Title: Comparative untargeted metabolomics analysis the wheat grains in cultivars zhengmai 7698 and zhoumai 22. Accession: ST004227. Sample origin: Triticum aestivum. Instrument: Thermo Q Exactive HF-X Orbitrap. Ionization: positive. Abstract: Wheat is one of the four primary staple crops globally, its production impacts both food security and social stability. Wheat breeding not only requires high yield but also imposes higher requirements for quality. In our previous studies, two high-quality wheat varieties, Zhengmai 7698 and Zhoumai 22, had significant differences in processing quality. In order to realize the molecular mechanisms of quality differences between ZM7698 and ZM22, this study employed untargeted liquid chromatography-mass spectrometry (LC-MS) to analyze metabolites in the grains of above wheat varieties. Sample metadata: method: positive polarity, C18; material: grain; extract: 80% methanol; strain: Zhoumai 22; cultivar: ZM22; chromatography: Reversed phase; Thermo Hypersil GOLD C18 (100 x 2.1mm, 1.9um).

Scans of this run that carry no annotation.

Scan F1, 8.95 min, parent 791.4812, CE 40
strong (>30%): 198.975 791.486
medium (5-30%): 124.938 195.003 176.993 216.985
weak (<5%): 215.979

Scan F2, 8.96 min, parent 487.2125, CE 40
strong (>30%): 473.197 455.187 136.931 154.942 210.968
medium (5-30%): 172.952 319.194 228.978 337.205 192.957 214.235 474.200 118.921
weak (<5%): 456.189 190.962 56.966 399.161 102.926

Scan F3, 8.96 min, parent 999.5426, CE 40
strong (>30%): 522.257 461.204
medium (5-30%): 167.980 124.938 300.970 523.259 461.273
weak (<5%): 185.991 462.202 198.975 230.251

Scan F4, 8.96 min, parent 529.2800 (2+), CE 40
strong (>30%): 276.230 104.107
medium (5-30%): 498.754 213.400 974.524 473.198 499.255 461.203 86.097 184.074
weak (<5%): 455.186 319.194 377.266 681.300 136.932 975.525 300.978 1035.568 321.227 210.968 154.942

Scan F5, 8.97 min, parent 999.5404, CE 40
strong (>30%): 522.257 461.204
medium (5-30%): 167.980 300.963 124.938 523.262
weak (<5%): 877.416 986.450 696.748

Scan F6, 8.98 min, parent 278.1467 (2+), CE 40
strong (>30%): 278.146 81.071 131.002 261.222
medium (5-30%): 95.086 67.055 109.102 149.012 243.211 147.031 123.117 69.071 156.036 121.101 107.086 93.070 135.117 55.055 149.133 197.120 79.055 163.148

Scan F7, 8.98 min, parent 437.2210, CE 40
strong (>30%): 317.179
medium (5-30%): 391.216 335.190 318.182 56.967
weak (<5%): 110.976

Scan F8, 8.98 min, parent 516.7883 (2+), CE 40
strong (>30%): 104.107 473.197 457.232
medium (5-30%): 455.186 136.931 319.194 146.982 154.942 86.097 210.968 474.201 337.205 458.236 213.852 989.527 172.952 228.978 192.958 311.257 971.512 98.976 456.188

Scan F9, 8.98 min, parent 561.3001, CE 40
strong (>30%): 259.079 299.071 561.303 281.061
medium (5-30%): 325.211 104.993 137.019 116.993 288.922 62.982 215.107 90.977
weak (<5%): 147.002 119.008 135.003 385.216 207.024 474.201 88.998 220.935 215.134

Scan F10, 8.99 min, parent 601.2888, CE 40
strong (>30%): 555.284 98.976 319.194 158.997 112.991 337.205 293.055 131.002
medium (5-30%): 275.044 177.007 379.215 116.986 56.965 173.012 143.002 199.028 149.012 300.974 556.288 219.018 209.012 110.975

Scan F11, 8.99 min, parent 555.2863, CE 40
strong (>30%): 555.291 319.195 98.976 158.997
medium (5-30%): 112.991 293.055 337.205 275.044 131.002 177.007 379.215 56.966 199.028 219.018 143.002 116.986 173.013 110.976 185.012
weak (<5%): 124.991 149.012 311.065

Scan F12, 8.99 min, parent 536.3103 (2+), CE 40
strong (>30%): 536.313
medium (5-30%): 278.146 461.204 131.002 181.995 147.031 149.012 319.194 156.036 293.054 81.070 158.997
weak (<5%): 98.976 95.086 197.119 124.938 337.205 278.648 112.991 455.284 97.029 191.022
